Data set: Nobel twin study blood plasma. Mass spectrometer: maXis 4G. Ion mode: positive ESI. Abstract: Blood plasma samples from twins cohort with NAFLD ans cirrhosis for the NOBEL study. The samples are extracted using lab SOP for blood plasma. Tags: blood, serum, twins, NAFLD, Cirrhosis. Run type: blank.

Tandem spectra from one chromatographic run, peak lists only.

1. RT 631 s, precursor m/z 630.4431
117.094|26 139.114|26 186.123|100 215.144|28 235.133|27 244.164|86 273.202|28 389.260|44 447.295|48 505.340|50

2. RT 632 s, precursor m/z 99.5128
78.999|9 79.018|20 84.044|19 88.005|91 88.999|6 91.992|23 96.012|18 97.011|100 98.007|24

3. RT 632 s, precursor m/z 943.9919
80.947|7 169.010|8 215.997|8 269.843|8 296.034|7 357.068|8 380.847|7 595.118|8 939.561|8 944.000|100

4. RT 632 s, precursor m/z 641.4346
89.061|8 121.028|9 137.008|11 153.004|7 157.109|8 184.889|7 302.210|10 383.251|8 607.410|8 641.428|100

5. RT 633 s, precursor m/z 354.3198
77.005|21 115.963|13 117.075|13 127.097|12 200.857|12 230.138|32 231.145|35 313.275|12 314.301|19 331.299|100

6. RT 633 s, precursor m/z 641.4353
122.014|7 153.002|16 171.012|7 233.171|8 302.220|10 413.232|10 440.143|7 505.339|11 530.969|7 641.433|100

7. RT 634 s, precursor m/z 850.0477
223.940|3 314.110|4 319.938|3 411.945|5 563.970|4 675.982|8 807.997|100 808.993|11 810.001|4 850.053|24

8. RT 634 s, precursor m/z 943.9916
175.029|17 199.017|13 301.130|14 316.987|13 362.241|14 404.173|13 621.646|21 704.799|16 888.533|13 943.994|100

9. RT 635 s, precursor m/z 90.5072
79.020|14 88.006|100 88.066|5

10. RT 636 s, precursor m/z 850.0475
230.924|4 243.939|3 299.922|4 359.948|3 675.971|4 807.889|3 808.003|100 809.010|23 810.010|6 850.057|38

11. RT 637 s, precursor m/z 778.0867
117.048|11 226.906|12 415.321|18 473.959|12 693.992|100 694.989|33 695.992|14 736.028|29 737.042|22 778.096|19

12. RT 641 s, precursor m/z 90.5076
79.001|98 80.002|100 88.002|58 88.022|79

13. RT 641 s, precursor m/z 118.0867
76.934|19 118.087|100

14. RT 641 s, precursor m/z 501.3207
97.065|14 117.962|6 126.977|6 150.989|6 263.817|6 309.169|7 343.020|8 440.875|7 486.887|8 501.318|100

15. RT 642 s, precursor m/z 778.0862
186.123|12 238.915|11 258.929|12 297.937|18 317.942|19 449.968|11 693.994|100 695.996|11 736.045|27 737.043|26

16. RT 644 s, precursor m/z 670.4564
80.948|10 91.055|8 101.096|9 337.201|9 369.264|9 535.401|9 607.421|8 643.593|9 667.407|10 670.454|100

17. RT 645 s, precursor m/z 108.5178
89.003|42 98.016|100 106.016|34 107.016|64

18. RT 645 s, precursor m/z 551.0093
115.961|34 342.157|21 390.988|21 453.958|22 515.294|21 527.992|100 528.509|27 536.992|96 538.000|51 538.486|37

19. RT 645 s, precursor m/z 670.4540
143.088|7 165.090|8 184.074|9 213.835|8 368.933|7 431.823|6 563.385|6 663.221|6 668.884|8 670.454|100

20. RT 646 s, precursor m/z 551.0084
115.964|29 424.169|15 527.997|37 528.995|34 536.997|100 537.499|30 537.998|65 539.002|25 539.502|18 548.512|20

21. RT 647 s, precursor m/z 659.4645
117.090|35 163.110|87 184.071|40 186.126|88 244.167|70 323.148|87 379.209|100 489.222|35 527.257|36 563.370|48

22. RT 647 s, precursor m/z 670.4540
171.015|9 186.130|6 303.206|4 311.154|4 430.303|4 563.375|5 619.510|4 667.985|5 668.398|3 670.455|100

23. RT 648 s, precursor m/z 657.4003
117.090|76 163.110|76 186.127|58 244.169|44 323.151|96 379.214|100 389.258|52 447.300|50 489.211|54 621.420|43

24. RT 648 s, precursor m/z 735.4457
219.174|10 231.980|7 237.109|7 245.897|6 340.800|5 398.114|6 415.179|7 435.269|7 442.157|8 735.443|100

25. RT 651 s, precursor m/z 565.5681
155.072|15 282.281|76 283.286|28 284.283|13 309.328|15 310.308|100 311.319|16 312.324|21 562.417|15 565.573|74

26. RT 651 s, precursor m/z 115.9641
92.948|17 115.965|100

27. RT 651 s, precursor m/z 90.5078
79.000|11 88.005|100 89.002|23

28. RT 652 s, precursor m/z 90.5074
79.000|44 83.999|21 88.004|100

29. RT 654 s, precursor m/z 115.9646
92.948|12 115.965|100

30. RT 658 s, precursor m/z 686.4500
119.997|13 137.010|19 184.072|23 186.128|15 264.866|13 353.285|51 354.293|32 644.596|20 651.414|15 686.449|100

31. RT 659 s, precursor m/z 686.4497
215.144|12 223.075|13 271.715|11 298.170|11 353.289|100 354.285|28 391.305|15 643.579|13 651.210|12 686.449|68

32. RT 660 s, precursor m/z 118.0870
76.933|21 118.086|100

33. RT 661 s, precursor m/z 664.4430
81.073|6 136.063|7 427.882|6 461.977|5 631.168|5 643.584|5 661.962|6 662.420|5 662.584|5 664.439|100

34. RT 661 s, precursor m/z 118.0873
75.056|4 76.933|10 94.943|3 118.087|100

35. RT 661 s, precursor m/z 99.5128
76.934|8 78.998|24 83.996|11 88.006|55 89.008|10 96.009|11 97.009|100 98.006|22

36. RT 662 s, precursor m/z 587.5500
148.935|4 225.110|5 271.146|5 283.051|4 299.142|100 300.144|20 303.099|4 322.146|6 585.254|7 587.549|88

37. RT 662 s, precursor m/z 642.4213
137.056|6 153.004|13 155.023|5 221.085|7 379.176|6 385.369|5 560.113|6 588.275|6 639.956|10 642.424|100

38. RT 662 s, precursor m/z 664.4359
242.863|23 254.152|23 283.272|26 330.770|23 459.204|23 529.429|23 626.055|25 643.585|24 662.424|29 664.437|100

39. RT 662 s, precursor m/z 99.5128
78.999|8 84.000|7 87.980|10 88.004|73 93.956|3 97.010|100 98.007|18

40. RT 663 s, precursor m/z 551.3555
167.071|11 185.082|17 379.207|9 527.996|18 529.002|9 536.997|16 537.496|6 537.995|9 549.338|14 551.356|100

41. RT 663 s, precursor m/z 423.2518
167.038|31 170.995|25 185.011|24 189.003|26 359.213|53 377.222|81 379.212|29 395.236|100 397.227|58 400.241|48

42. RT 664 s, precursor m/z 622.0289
247.935|3 254.928|2 475.999|3 540.001|5 618.485|9 619.477|5 619.549|18 620.412|22 620.486|4 622.030|100

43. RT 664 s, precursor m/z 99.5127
79.000|32 83.996|19 88.005|100 89.001|14 97.009|91 98.009|16

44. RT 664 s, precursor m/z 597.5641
97.103|2 117.037|4 133.089|2 139.117|2 141.109|3 313.290|3 345.283|3 429.165|2 594.428|2 597.564|100

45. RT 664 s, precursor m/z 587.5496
196.104|2 211.087|2 271.142|3 286.133|2 299.140|32 300.144|4 301.142|2 584.264|4 585.266|2 587.549|100

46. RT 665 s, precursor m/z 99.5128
78.999|36 79.998|8 83.996|2 88.004|82 97.009|100 98.010|9

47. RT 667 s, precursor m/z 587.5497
211.086|2 238.109|2 254.115|2 271.148|3 286.133|2 299.139|35 300.146|12 301.154|2 585.271|4 587.548|100

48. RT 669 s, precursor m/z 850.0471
245.939|4 248.921|8 299.931|4 431.949|5 452.941|5 675.979|10 808.003|100 809.012|19 810.008|6 850.057|24

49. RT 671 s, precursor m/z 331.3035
75.028|17 77.005|20 99.063|15 113.079|12 131.089|17 207.125|16 229.197|11 313.291|21 315.369|12 331.306|100

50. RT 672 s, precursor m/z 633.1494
166.091|5 168.972|6 267.000|7 287.006|6 301.182|5 355.179|5 417.005|6 629.555|6 630.430|7 633.151|100

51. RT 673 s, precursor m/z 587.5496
216.008|4 216.035|5 219.900|5 299.141|27 300.142|7 326.878|4 326.963|4 452.328|5 585.630|4 587.548|100

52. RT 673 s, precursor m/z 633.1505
283.038|2 287.011|2 292.154|2 355.075|3 357.077|4 371.107|3 372.103|4 373.096|7 448.125|3 633.149|100

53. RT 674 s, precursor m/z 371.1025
77.005|40 159.120|18 268.000|25 285.009|31 313.299|31 331.304|100 349.317|30 355.067|81 356.063|17 369.340|19

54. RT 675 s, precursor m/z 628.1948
223.066|41 225.044|40 267.001|24 281.053|22 285.009|25 299.060|27 355.071|76 356.072|30 371.103|100 372.103|30

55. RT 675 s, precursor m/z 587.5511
177.101|2 207.140|2 217.861|3 258.901|3 299.139|9 420.804|3 524.917|2 547.643|3 585.186|3 587.547|100

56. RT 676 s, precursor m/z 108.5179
87.000|35 95.037|100 97.010|88 106.017|83

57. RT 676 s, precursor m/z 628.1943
207.032|47 223.064|37 225.046|21 281.051|32 299.065|28 355.073|64 356.065|23 371.103|100 372.104|32 373.102|26

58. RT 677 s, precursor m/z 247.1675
124.088|100 149.089|6 162.909|7 164.103|7 165.109|6 181.972|7 189.114|10 193.126|7 206.149|10 222.873|7

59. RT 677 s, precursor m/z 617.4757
227.925|21 229.917|17 247.932|17 287.948|23 289.939|21 290.927|41 337.233|36 413.978|21 540.000|17 617.472|100

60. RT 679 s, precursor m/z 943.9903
143.085|8 172.146|8 205.121|10 209.082|8 270.821|9 291.230|10 328.929|9 557.287|9 805.390|10 943.992|100
